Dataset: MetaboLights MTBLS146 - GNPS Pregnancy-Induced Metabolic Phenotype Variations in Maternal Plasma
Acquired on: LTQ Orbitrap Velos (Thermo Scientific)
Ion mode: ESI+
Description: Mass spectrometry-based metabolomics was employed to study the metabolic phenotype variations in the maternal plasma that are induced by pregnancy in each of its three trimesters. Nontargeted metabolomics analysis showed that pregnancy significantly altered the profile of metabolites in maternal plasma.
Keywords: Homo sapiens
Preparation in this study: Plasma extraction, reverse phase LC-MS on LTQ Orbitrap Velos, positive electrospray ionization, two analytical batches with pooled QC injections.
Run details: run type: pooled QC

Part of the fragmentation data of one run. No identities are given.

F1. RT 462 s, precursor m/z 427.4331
S [over 40%]: [395.4509 / 339.7848]
M [10 to 40%]: [413.4166 / 396.1837]
W [up to 10%]: [381.3347 / 338.8878 / 271.2374]

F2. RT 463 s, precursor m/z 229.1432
S [over 40%]: [211.1401 / 147.0757]
M [10 to 40%]: [193.1372 / 129.0851]
W [up to 10%]: [211.7643 / 197.0661 / 187.1348 / 185.0646 / 141.1769 / 111.1118]

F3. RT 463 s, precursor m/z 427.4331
S [over 40%]: [396.1193 / 339.9966 / 339.3656]
M [10 to 40%]: [413.4105 / 357.4377]
W [up to 10%]: [414.3815 / 393.3039 / 381.2889 / 271.2154]

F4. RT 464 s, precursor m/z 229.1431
S [over 40%]: [211.0959]
M [10 to 40%]: [193.0880 / 147.0755 / 129.0718]
W [up to 10%]: [201.0254 / 197.0138 / 141.0792 / 111.0753 / 88.1119 / 83.1054]

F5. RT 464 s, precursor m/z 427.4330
S [over 40%]: [395.7020 / 339.7289]
W [up to 10%]: [413.3995 / 381.2997 / 271.2263]

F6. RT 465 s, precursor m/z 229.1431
S [over 40%]: [211.1392]
M [10 to 40%]: [193.0970 / 147.0945 / 129.1058]
W [up to 10%]: [197.0089 / 183.0009 / 141.1180 / 111.0910 / 88.1136 / 83.1064]

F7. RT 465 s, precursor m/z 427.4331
S [over 40%]: [339.7399]
M [10 to 40%]: [396.1269]
W [up to 10%]: [413.3815 / 381.2066 / 357.4436 / 338.7980 / 271.2244]

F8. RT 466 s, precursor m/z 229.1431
S [over 40%]: [211.1432]
M [10 to 40%]: [193.1192 / 147.0818 / 129.0681]
W [up to 10%]: [197.1432 / 187.1083 / 185.0881 / 111.0925 / 101.1358 / 88.1005]

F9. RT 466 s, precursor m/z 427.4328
S [over 40%]: [339.7679]
M [10 to 40%]: [413.4323 / 396.1818]
W [up to 10%]: [414.3154 / 338.8689 / 271.2471]

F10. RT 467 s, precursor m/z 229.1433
S [over 40%]: [211.1280 / 147.0947]
M [10 to 40%]: [193.0878 / 129.0729]
W [up to 10%]: [201.1621 / 197.0409 / 187.0585 / 185.1530 / 141.1337 / 111.0762]

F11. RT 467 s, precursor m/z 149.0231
S [over 40%]: [121.0635]
M [10 to 40%]: [131.0553 / 117.0112 / 107.0919]
W [up to 10%]: [135.1096 / 133.0919 / 119.0030 / 105.0541 / 102.9602]

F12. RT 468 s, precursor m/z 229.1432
S [over 40%]: [211.1302 / 147.0655]
M [10 to 40%]: [193.1068 / 129.0874]
W [up to 10%]: [201.0965 / 197.0421 / 141.0952 / 111.0925 / 101.1133 / 88.0942]

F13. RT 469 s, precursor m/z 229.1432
S [over 40%]: [211.1141]
M [10 to 40%]: [193.1215 / 147.0878 / 129.0558]
W [up to 10%]: [201.0904 / 197.1285 / 141.1371 / 111.0597 / 101.1404 / 83.0892]

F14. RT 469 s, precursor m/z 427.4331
S [over 40%]: [396.0814 / 395.4717 / 340.1253]
M [10 to 40%]: [413.3933]
W [up to 10%]: [414.1950 / 381.3313 / 271.2057]

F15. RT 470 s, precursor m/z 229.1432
S [over 40%]: [211.1000 / 147.0458]
M [10 to 40%]: [193.1182 / 129.0680]
W [up to 10%]: [201.1004 / 196.9914 / 141.0796 / 111.0721 / 88.0767 / 83.1163]

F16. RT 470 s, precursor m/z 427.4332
S [over 40%]: [396.0700 / 395.3445 / 339.9784 / 339.3639]
M [10 to 40%]: [413.4628]
W [up to 10%]: [381.2829 / 271.1768]

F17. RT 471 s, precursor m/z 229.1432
S [over 40%]: [211.1407]
M [10 to 40%]: [193.1119 / 147.1049 / 129.0647]
W [up to 10%]: [197.0432 / 187.0869 / 141.0586 / 111.1175 / 101.1131 / 83.1195]

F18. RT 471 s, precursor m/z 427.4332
S [over 40%]: [395.7204 / 339.7329]
W [up to 10%]: [413.5077 / 412.9071 / 271.2056]

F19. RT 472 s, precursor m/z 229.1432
S [over 40%]: [211.1538]
M [10 to 40%]: [193.0878 / 147.1046 / 129.0974]
W [up to 10%]: [197.0835 / 185.0739 / 183.1224 / 141.1059 / 111.0881 / 88.1241]

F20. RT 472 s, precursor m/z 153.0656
S [over 40%]: [136.0029 / 135.0978 / 125.0719]
M [10 to 40%]: [109.0765 / 107.0589 / 93.0711]
W [up to 10%]: [122.0773 / 121.0981 / 108.0859 / 97.0910]

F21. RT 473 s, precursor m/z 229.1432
S [over 40%]: [211.1199]
M [10 to 40%]: [193.1116 / 147.0458 / 129.0571]
W [up to 10%]: [196.9859 / 187.0994 / 141.0834 / 111.1068 / 88.0928 / 83.0829]

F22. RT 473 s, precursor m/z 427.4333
S [over 40%]: [395.4106 / 339.9626 / 339.3593]
M [10 to 40%]: [413.3759 / 396.1244 / 357.4172]
W [up to 10%]: [414.2019 / 381.2692 / 271.1228]

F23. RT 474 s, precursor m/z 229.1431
S [over 40%]: [211.1235]
M [10 to 40%]: [193.1114 / 147.0581 / 129.0928]
W [up to 10%]: [197.0120 / 187.1499 / 185.1025 / 141.1193 / 111.0984 / 101.1178]

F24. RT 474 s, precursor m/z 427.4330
S [over 40%]: [396.0027 / 395.2568 / 340.1781]
M [10 to 40%]: [413.4194]
W [up to 10%]: [414.1903 / 381.3659 / 271.2735]

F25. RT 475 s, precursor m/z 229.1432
S [over 40%]: [211.1328]
M [10 to 40%]: [193.1333 / 147.0887 / 129.0991]
W [up to 10%]: [201.0413 / 197.0150 / 141.1315 / 111.0796 / 101.1128 / 88.1168]

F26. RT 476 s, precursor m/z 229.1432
S [over 40%]: [211.1672 / 147.1028]
M [10 to 40%]: [193.1245 / 129.1071]
W [up to 10%]: [197.0950 / 187.0848 / 185.0711 / 141.1360 / 111.1261 / 101.1280]

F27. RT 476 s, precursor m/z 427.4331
S [over 40%]: [396.0020 / 395.3949 / 340.0032 / 339.3889]
M [10 to 40%]: [413.4608]
W [up to 10%]: [393.3275 / 381.3173 / 358.2057 / 271.2473]

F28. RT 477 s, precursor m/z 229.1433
S [over 40%]: [211.0980]
M [10 to 40%]: [193.1357 / 147.0839 / 129.0810]
W [up to 10%]: [201.0977 / 197.0172 / 141.1284 / 111.0869 / 101.1285 / 83.1068]

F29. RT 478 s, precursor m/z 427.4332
S [over 40%]: [395.7247]
M [10 to 40%]: [413.4041 / 394.8192 / 357.4323 / 340.1144]
W [up to 10%]: [393.4427 / 271.1618]

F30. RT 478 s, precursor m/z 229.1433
S [over 40%]: [211.1267]
M [10 to 40%]: [193.1028 / 147.0805 / 129.0923]
W [up to 10%]: [197.0111 / 185.0981 / 183.1379 / 141.0741 / 111.0868 / 88.1248]
